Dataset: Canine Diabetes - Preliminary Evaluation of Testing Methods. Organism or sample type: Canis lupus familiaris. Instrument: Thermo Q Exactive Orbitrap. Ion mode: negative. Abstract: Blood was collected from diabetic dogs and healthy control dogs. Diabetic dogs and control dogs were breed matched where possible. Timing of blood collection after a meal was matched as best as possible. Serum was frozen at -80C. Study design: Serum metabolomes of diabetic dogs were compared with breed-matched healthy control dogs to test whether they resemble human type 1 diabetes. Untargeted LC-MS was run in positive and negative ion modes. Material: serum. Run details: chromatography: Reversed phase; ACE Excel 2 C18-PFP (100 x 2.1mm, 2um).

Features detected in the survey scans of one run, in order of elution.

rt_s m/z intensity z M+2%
800 137.8982 4.8e4 - -
800 117.0603 3.1e4 - -
800 528.3099 2.9e4 - -
801 241.1807 3.7e4 - -
802 608.3178 3.4e5 1 8
802 530.3019 2.1e5 1 40
802 480.3081 4.6e4 - -
802 92.0836 4.5e4 - -
802 598.2890 3.6e4 - -
803 612.2606 2.5e5 1 11
803 502.2940 1.2e5 1 -
803 676.3059 4.4e4 - -
803 321.1736 4.2e4 - -
803 680.2489 3.9e4 - -
804 528.2728 9.4e4 - -
804 116.9623 6.0e4 - -
804 922.5787 2.8e4 - -
805 311.2225 1.5e5 1 -
805 182.9002 6.0e4 - -
805 199.8508 5.2e4 - -
805 328.9035 4.7e4 - -
805 246.8861 4.4e4 1 -
805 299.2227 4.3e4 - -
805 176.8841 3.3e4 - -
805 167.8366 3.2e4 - -
806 520.2652 1.2e5 - -
806 552.2030 8.7e4 - -
806 169.8340 3.2e4 - -
807 317.2119 6.1e4 - -
807 212.9107 5.8e4 - -
807 174.8634 4.6e4 - -
807 898.5785 3.1e4 - -
808 99.9254 2.1e5 - -
808 658.3337 1.8e5 1 -
808 478.2938 1.6e5 1 -
808 662.2764 1.5e5 1 17
808 580.3176 1.1e5 1 40
808 726.3226 3.6e4 - -
808 833.6065 3.1e4 - -
808 738.2760 3.0e4 - -
